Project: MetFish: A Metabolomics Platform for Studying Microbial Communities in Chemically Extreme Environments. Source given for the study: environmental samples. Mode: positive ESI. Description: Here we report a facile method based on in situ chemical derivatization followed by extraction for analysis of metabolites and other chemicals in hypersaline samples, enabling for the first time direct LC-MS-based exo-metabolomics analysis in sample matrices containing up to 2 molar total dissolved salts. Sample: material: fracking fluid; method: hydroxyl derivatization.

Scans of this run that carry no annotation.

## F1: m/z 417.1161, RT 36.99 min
strong (>30%): 148.076 172.116 236.060
medium (5-30%): 57.071 116.053
weak (<5%): 59.991 173.119

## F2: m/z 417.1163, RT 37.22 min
strong (>30%): 148.076 172.116 236.060
medium (5-30%): 57.071 116.053
weak (<5%): 59.991 149.079 173.119 237.064

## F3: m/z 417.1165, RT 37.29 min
strong (>30%): 148.076 172.116 236.060
medium (5-30%): 57.071 116.053
weak (<5%): 59.991 149.079

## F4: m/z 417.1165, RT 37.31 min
strong (>30%): 116.053 148.076 172.116
medium (5-30%): 57.071 59.991 236.060
weak (<5%): 149.080

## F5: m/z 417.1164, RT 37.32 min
strong (>30%): 148.076 172.116 236.060
medium (5-30%): 57.071 116.053
weak (<5%): 91.086 94.017 149.080 386.426

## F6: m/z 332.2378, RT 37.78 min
strong (>30%): 119.086 166.986
medium (5-30%): 91.055 244.900

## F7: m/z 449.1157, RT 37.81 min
strong (>30%): 57.071 116.053 172.116 204.088
medium (5-30%): 59.991 89.043
weak (<5%): 55.055 74.097 173.119 244.020

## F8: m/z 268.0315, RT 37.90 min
strong (>30%): 57.071 116.053 172.116 204.088
medium (5-30%): 59.991 89.043 173.120 237.078 268.031
weak (<5%): 238.071

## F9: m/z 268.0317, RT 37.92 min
strong (>30%): 57.071 116.053 172.116 204.088
medium (5-30%): 59.991 173.120 187.100 237.078 238.070 268.032

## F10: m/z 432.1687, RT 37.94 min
strong (>30%): 57.071 116.053 118.049 172.116
medium (5-30%): 59.991 61.987 117.057 173.119 174.111 206.084

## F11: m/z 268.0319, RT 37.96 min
strong (>30%): 57.071 116.053 172.116 204.088
medium (5-30%): 59.991 173.119 237.077 268.032
weak (<5%): 55.055 238.069

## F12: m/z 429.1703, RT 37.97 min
strong (>30%): 57.071 116.053 172.116 204.088
medium (5-30%): 59.991 89.043 209.051 224.074 236.060
weak (<5%): 128.144

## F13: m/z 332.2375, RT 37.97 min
strong (>30%): 119.086 166.986
medium (5-30%): 120.090 172.116
weak (<5%): 57.071 71.086 77.929 89.916 91.055 108.045

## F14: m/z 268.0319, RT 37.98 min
strong (>30%): 57.071 116.053 172.116 204.088
medium (5-30%): 59.991 237.079 268.032
weak (<5%): 89.043 117.057 205.093

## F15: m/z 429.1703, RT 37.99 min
strong (>30%): 57.071 116.053 172.116 204.088
medium (5-30%): 59.991 89.043 209.051 224.074
weak (<5%): 130.069 236.060

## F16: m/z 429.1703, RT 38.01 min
strong (>30%): 57.071 116.053 172.116 204.088
medium (5-30%): 59.991 89.043 209.051 224.074 236.060
weak (<5%): 55.055

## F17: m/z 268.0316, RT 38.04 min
strong (>30%): 57.071 116.053 172.116 204.088
medium (5-30%): 59.991 89.043 237.076 268.032
weak (<5%): 55.055 166.086

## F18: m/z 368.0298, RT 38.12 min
strong (>30%): 57.071 59.991 116.053 172.116
medium (5-30%): 202.069 203.077 204.087 228.143
weak (<5%): 55.055 188.053

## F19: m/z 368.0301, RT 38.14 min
strong (>30%): 57.071 116.053 172.116
medium (5-30%): 59.991 188.053 202.069 203.077 204.089 228.142
weak (<5%): 69.071

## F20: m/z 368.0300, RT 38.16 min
strong (>30%): 57.071 59.991 116.053 172.116
medium (5-30%): 188.053 202.069 203.077 204.089 228.142
weak (<5%): 69.071

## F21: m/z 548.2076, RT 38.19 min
strong (>30%): 116.053 148.076 172.116
medium (5-30%): 57.071 59.991 183.035
weak (<5%): 149.080 151.045 179.040

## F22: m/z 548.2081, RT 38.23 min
strong (>30%): 116.053 148.076 172.116
medium (5-30%): 57.071 183.035
weak (<5%): 59.991 149.080 151.045 179.041

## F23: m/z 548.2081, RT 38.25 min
strong (>30%): 148.076 172.116
medium (5-30%): 57.071 59.991 116.053 151.045 183.035
weak (<5%): 149.080 179.040

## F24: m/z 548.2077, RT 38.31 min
strong (>30%): 116.053 148.076 172.116
medium (5-30%): 57.071 183.035
weak (<5%): 59.991 149.080 151.045 178.033 179.040

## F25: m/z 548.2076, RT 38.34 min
strong (>30%): 116.053 148.076 172.116
medium (5-30%): 57.071 59.991 183.035
weak (<5%): 149.079 151.045 178.032 179.040

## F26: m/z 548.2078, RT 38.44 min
strong (>30%): 116.053 148.076 172.116
medium (5-30%): 57.071 59.991 183.035
weak (<5%): 149.080 178.033 179.041

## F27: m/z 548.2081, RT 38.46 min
strong (>30%): 116.053 148.076 172.116
medium (5-30%): 57.071 59.991 183.035
weak (<5%): 149.079 151.045 178.033 179.041

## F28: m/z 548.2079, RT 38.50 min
strong (>30%): 116.053 148.076 172.116
medium (5-30%): 57.071 59.991 183.036
weak (<5%): 149.079 151.046 179.041 280.185

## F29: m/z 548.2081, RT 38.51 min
strong (>30%): 116.053 148.076 172.116
medium (5-30%): 57.071 59.991 183.035
weak (<5%): 149.080 173.119 178.032 179.041

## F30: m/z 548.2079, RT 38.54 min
strong (>30%): 116.053 148.076 172.116
medium (5-30%): 57.071 59.991 149.080 183.036
weak (<5%): 151.045 179.040

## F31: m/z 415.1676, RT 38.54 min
strong (>30%): 57.071 116.053 172.116
medium (5-30%): 59.991

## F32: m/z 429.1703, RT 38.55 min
strong (>30%): 57.071 116.053 172.116
medium (5-30%): 59.991 89.043 204.088 209.051 224.074 236.060
weak (<5%): 173.119

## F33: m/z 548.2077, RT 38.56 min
strong (>30%): 116.053 148.076 172.116
medium (5-30%): 57.071 59.991 183.036
weak (<5%): 149.079 173.119 179.040

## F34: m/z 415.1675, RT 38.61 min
strong (>30%): 57.071 116.053 172.116
medium (5-30%): 59.991
weak (<5%): 65.919 89.117 142.952 245.121

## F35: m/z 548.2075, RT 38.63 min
strong (>30%): 116.053 148.076 172.116
medium (5-30%): 57.071 59.991 149.080 183.035
weak (<5%): 151.046 179.040 307.085

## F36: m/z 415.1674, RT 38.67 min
strong (>30%): 57.071 116.053 172.116
medium (5-30%): 59.991
weak (<5%): 117.057 173.119

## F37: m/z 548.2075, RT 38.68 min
strong (>30%): 116.053 148.076 172.116
medium (5-30%): 57.071 59.991 183.035
weak (<5%): 123.117 149.079 179.040 280.185

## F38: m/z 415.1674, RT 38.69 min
strong (>30%): 57.071 116.053 172.116
medium (5-30%): 59.991

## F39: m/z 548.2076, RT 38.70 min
strong (>30%): 116.053 148.076 172.116
medium (5-30%): 57.071 59.991 183.035
weak (<5%): 149.079 173.119 179.040 307.085

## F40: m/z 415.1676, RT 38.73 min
strong (>30%): 57.071 116.053 172.116
medium (5-30%): 59.991
weak (<5%): 173.119

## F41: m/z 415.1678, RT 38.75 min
strong (>30%): 57.071 116.053 172.116
medium (5-30%): 59.991
weak (<5%): 173.119

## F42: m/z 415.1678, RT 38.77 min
strong (>30%): 57.071 116.053 172.116
medium (5-30%): 59.991
weak (<5%): 239.931 270.779

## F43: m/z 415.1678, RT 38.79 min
strong (>30%): 57.071 116.053 172.116
medium (5-30%): 59.991
weak (<5%): 196.869

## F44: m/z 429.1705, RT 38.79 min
strong (>30%): 57.071 116.053 172.116 204.088
medium (5-30%): 59.991 89.043 209.051 224.074
weak (<5%): 55.055 236.059

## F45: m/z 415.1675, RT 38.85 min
strong (>30%): 57.071 59.991 116.053 172.116
weak (<5%): 84.916 238.931 315.921 319.714

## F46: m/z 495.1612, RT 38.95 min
strong (>30%): 57.071 116.053 172.116 204.088
medium (5-30%): 59.991 89.043
weak (<5%): 55.055 128.144 148.076 236.060

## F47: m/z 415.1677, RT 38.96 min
strong (>30%): 57.071 116.053 172.116
medium (5-30%): 59.991 148.075
weak (<5%): 117.057 127.167

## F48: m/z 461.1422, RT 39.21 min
strong (>30%): 116.053 172.116 236.060
medium (5-30%): 57.071
weak (<5%): 59.991 173.120 223.066 237.062

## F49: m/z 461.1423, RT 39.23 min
strong (>30%): 116.053 172.116 236.060
medium (5-30%): 57.071
weak (<5%): 59.991 173.119 223.066 237.063

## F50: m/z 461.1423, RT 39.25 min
strong (>30%): 116.053 172.116 236.060
medium (5-30%): 57.071
weak (<5%): 59.991 173.120 223.066 237.063

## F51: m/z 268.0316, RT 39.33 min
strong (>30%): 57.071 116.053 172.116 204.088
medium (5-30%): 59.991 89.043 173.120 268.032
weak (<5%): 55.055 128.144

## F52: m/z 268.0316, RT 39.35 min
strong (>30%): 57.071 116.053 172.116 204.088
medium (5-30%): 59.991 89.043 173.119 268.032
weak (<5%): 55.055 128.144

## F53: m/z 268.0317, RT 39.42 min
strong (>30%): 57.071 116.053 172.116 204.088
medium (5-30%): 59.991 89.043 173.119 268.031
weak (<5%): 128.144 205.091

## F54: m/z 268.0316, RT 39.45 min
strong (>30%): 57.071 116.053 172.116 204.088
medium (5-30%): 59.991 89.043 173.119 268.032
weak (<5%): 117.057 128.144

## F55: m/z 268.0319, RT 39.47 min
strong (>30%): 57.071 116.053 172.116 204.088
medium (5-30%): 59.991 89.043 268.032
weak (<5%): 55.055 117.057 173.119

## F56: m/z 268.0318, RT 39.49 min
strong (>30%): 57.071 116.053 172.116 204.088
medium (5-30%): 59.991 89.043 268.031
weak (<5%): 117.057 128.144 173.119

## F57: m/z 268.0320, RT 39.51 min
strong (>30%): 57.071 116.053 172.116 204.088
medium (5-30%): 59.991 89.043 173.120 268.032
weak (<5%): 55.055 128.144

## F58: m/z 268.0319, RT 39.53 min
strong (>30%): 57.071 116.053 172.116 204.088
medium (5-30%): 59.991 89.043 173.119 268.032
weak (<5%): 55.055 128.144

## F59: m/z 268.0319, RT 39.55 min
strong (>30%): 57.071 116.053 172.116 204.088
medium (5-30%): 59.991 89.043 173.119 268.031
weak (<5%): 55.055 128.144

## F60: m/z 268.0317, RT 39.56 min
strong (>30%): 57.071 116.053 172.116 204.088
medium (5-30%): 59.991 89.043 173.120 268.032
weak (<5%): 55.055 128.144

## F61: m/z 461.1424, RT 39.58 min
strong (>30%): 116.053 172.116 236.060
medium (5-30%): 57.071
weak (<5%): 59.991 173.119 223.067 237.063

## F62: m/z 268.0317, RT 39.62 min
strong (>30%): 57.071 116.053 172.116 204.088
medium (5-30%): 59.991 89.043 173.119 268.032
weak (<5%): 55.055 205.091

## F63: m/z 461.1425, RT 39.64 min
strong (>30%): 116.053 172.116 236.060
medium (5-30%): 57.071
weak (<5%): 59.991 173.119 223.066 237.063

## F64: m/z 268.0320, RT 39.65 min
strong (>30%): 57.071 116.053 172.116 204.088
medium (5-30%): 59.991 89.043 173.119 268.032
weak (<5%): 55.055 128.144

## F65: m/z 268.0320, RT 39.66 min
strong (>30%): 57.071 116.053 172.116 204.088
medium (5-30%): 59.991 89.043 173.119 268.033
weak (<5%): 55.055 117.057

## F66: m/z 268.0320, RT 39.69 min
strong (>30%): 57.071 116.053 172.116 204.088
medium (5-30%): 59.991 89.043 173.119 268.032
weak (<5%): 55.055 237.077

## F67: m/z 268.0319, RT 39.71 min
strong (>30%): 57.071 116.053 172.116 204.088
medium (5-30%): 59.991 89.043 268.032
weak (<5%): 117.057 173.119 205.091

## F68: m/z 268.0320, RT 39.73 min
strong (>30%): 57.071 116.053 172.116 204.088
medium (5-30%): 59.991 89.043 268.032
weak (<5%): 55.055 128.144 173.119

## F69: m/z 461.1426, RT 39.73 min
strong (>30%): 116.053 172.116 236.060
medium (5-30%): 57.071 59.991
weak (<5%): 173.120

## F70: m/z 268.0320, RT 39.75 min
strong (>30%): 57.071 116.053 172.116 204.088
medium (5-30%): 59.991 89.043 173.119 268.032
weak (<5%): 55.055 237.077

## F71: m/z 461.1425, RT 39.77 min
strong (>30%): 116.053 172.116 236.060
medium (5-30%): 57.071 173.119
weak (<5%): 59.991 172.076 223.067 237.063

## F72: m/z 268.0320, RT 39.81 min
strong (>30%): 57.071 116.053 172.116 204.088
medium (5-30%): 59.991 89.043 173.119 268.033
weak (<5%): 69.071 128.144

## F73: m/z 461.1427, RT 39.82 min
strong (>30%): 116.053 172.116 236.060
medium (5-30%): 57.071 59.991
weak (<5%): 172.076 173.119

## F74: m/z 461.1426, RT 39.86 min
strong (>30%): 116.053 172.116 236.059
medium (5-30%): 57.071
weak (<5%): 59.991 171.104 172.076 173.119 218.064 223.067

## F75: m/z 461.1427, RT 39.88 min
strong (>30%): 116.053 172.116 236.059
medium (5-30%): 57.071 172.076
weak (<5%): 59.991 171.104 173.119 218.063 223.066

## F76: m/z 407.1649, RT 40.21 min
strong (>30%): 203.077
medium (5-30%): 188.053 202.069 204.079 235.049
weak (<5%): 116.053

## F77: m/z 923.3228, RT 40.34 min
strong (>30%): 172.116 923.327
medium (5-30%): 128.144 312.001 330.011 515.082
weak (<5%): 148.076 173.119

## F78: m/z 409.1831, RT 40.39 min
strong (>30%): 57.071 116.053 172.116
medium (5-30%): 55.055 59.991 89.043 117.057 173.119 204.088
weak (<5%): 205.091

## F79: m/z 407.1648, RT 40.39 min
strong (>30%): 203.077
medium (5-30%): 188.053 202.069 204.079 235.049
weak (<5%): 116.053 172.116

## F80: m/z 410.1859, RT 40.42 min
strong (>30%): 57.071 116.053 172.116
medium (5-30%): 59.991 89.043 117.057 173.119 204.088
weak (<5%): 128.144 205.091

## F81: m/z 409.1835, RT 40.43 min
strong (>30%): 57.071 116.053 172.116
medium (5-30%): 59.991 89.043 204.088
weak (<5%): 55.055 128.144 173.119

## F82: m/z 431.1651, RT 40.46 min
strong (>30%): 57.071 116.053 172.116 227.078
medium (5-30%): 59.991
weak (<5%): 79.099 173.120 201.819 204.088 228.081

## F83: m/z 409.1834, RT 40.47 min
strong (>30%): 57.071 116.053 172.116
medium (5-30%): 59.991 89.043 204.088
weak (<5%): 55.055 128.144 173.119

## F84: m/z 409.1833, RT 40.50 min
strong (>30%): 57.071 116.053 172.116
medium (5-30%): 59.991 89.043 204.088
weak (<5%): 55.055 128.144 173.119

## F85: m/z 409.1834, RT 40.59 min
strong (>30%): 57.071 116.053 172.116
medium (5-30%): 59.991 89.043 204.088
weak (<5%): 55.055 128.143

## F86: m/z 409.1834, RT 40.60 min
strong (>30%): 57.071 116.053 172.116
medium (5-30%): 59.991 89.043 204.088
weak (<5%): 55.055 128.144 130.069 173.119

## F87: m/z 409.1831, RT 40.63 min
strong (>30%): 57.071 116.053 172.116
medium (5-30%): 59.991 89.043 204.088
weak (<5%): 55.055 128.144

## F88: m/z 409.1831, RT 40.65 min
strong (>30%): 57.071 116.053 172.116
medium (5-30%): 59.991 89.043 204.088
weak (<5%): 55.055 128.143

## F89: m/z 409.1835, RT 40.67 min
strong (>30%): 57.071 116.053 172.116
medium (5-30%): 59.991 89.043 204.088
weak (<5%): 55.055 128.144

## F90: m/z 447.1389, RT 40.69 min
strong (>30%): 167.994
medium (5-30%): 172.881 240.065 405.911

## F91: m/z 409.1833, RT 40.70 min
strong (>30%): 57.071 116.053 172.116
medium (5-30%): 59.991 89.043 117.057 173.119 204.088
weak (<5%): 55.055 205.091

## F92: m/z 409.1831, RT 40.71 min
strong (>30%): 57.071 116.053 172.116
medium (5-30%): 59.991 89.042 204.088
weak (<5%): 55.055 128.144 130.069 173.120

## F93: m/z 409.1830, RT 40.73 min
strong (>30%): 57.071 116.053 172.116
medium (5-30%): 59.991 89.043 204.088
weak (<5%): 55.055 117.057 128.144 130.069

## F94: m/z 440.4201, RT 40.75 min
strong (>30%): 324.327 369.385
medium (5-30%): 129.103 325.330 370.388
weak (<5%): 86.097 174.161

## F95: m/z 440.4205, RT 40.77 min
strong (>30%): 324.327 369.385
medium (5-30%): 129.103 325.330
weak (<5%): 86.097 174.160 370.388

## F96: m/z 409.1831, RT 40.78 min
strong (>30%): 57.071 116.053 172.116
medium (5-30%): 59.991 89.043 117.057 173.119 204.088
weak (<5%): 55.055 58.074

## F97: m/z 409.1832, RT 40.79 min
strong (>30%): 57.071 116.053 172.116
medium (5-30%): 59.991 89.043 204.088
weak (<5%): 55.055 128.143

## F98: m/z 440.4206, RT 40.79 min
strong (>30%): 324.327 369.385
medium (5-30%): 129.103 325.330
weak (<5%): 86.097 174.160 370.388

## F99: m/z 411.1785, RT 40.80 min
strong (>30%): 57.071 116.053 172.116
medium (5-30%): 59.991 117.056 118.049 173.119 174.111 204.088 206.084

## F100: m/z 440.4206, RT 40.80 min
strong (>30%): 324.327 369.385
medium (5-30%): 129.103 325.330
weak (<5%): 86.097 174.161 370.389

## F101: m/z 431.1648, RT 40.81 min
strong (>30%): 57.071 116.053 172.116 227.078
medium (5-30%): 59.991
weak (<5%): 62.941 75.942 87.062 98.985 239.289

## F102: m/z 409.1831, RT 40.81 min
strong (>30%): 57.071 116.053 172.116
medium (5-30%): 55.055 59.991 89.043 204.088

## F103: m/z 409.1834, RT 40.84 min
strong (>30%): 57.071 116.053 172.116
medium (5-30%): 59.991 89.043 204.088
weak (<5%): 55.055 128.144 173.119

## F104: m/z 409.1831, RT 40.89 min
strong (>30%): 57.071 116.053 172.116
medium (5-30%): 59.991 89.043 204.088
weak (<5%): 55.055

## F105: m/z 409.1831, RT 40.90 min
strong (>30%): 57.071 116.053 172.116
medium (5-30%): 59.991 204.088
weak (<5%): 55.055 89.043 141.905 173.993 338.054

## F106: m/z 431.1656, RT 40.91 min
strong (>30%): 57.071 116.053 172.116 227.078
medium (5-30%): 59.991 98.985
weak (<5%): 119.856 141.922 148.896 173.120

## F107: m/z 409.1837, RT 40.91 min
strong (>30%): 57.071 116.053 172.116
medium (5-30%): 59.991 89.043 204.088
weak (<5%): 55.055 117.057 128.144 130.069

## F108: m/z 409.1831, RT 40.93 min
strong (>30%): 57.071 116.053 172.116
medium (5-30%): 59.991 89.043 204.088
weak (<5%): 55.055 128.144 130.069

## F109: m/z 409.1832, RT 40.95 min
strong (>30%): 57.071 116.053 172.116
medium (5-30%): 55.055 59.991 89.043 204.088
weak (<5%): 128.144 173.119

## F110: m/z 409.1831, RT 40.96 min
strong (>30%): 57.071 116.053 172.116
medium (5-30%): 59.991 89.043 204.088
weak (<5%): 55.055 128.144 173.119

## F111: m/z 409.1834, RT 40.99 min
strong (>30%): 57.071 116.053 172.116
medium (5-30%): 59.991 89.043 204.088
weak (<5%): 55.055 128.144

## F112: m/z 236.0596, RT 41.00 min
strong (>30%): 57.071 116.053 172.116
medium (5-30%): 59.991 236.058
weak (<5%): 117.057 173.119

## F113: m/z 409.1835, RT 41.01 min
strong (>30%): 57.071 116.053 172.116
medium (5-30%): 59.991 89.043 204.088
weak (<5%): 55.055 117.057

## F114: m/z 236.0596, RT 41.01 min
strong (>30%): 57.071 116.053 172.116
medium (5-30%): 59.991 236.059
weak (<5%): 117.057 173.119

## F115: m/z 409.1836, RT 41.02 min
strong (>30%): 57.071 116.053 172.116
medium (5-30%): 59.991 89.043 204.088
weak (<5%): 55.055 128.144

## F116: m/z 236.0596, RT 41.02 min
strong (>30%): 57.071 116.053 172.116
medium (5-30%): 59.991 236.059
weak (<5%): 117.057 173.119

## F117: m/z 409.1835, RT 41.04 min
strong (>30%): 57.071 116.053 172.116
medium (5-30%): 59.991 89.043 204.088
weak (<5%): 55.055 117.056 128.144 173.119

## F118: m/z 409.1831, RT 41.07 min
strong (>30%): 57.071 116.053 172.116
medium (5-30%): 59.991 89.043 204.088
weak (<5%): 55.055 128.144
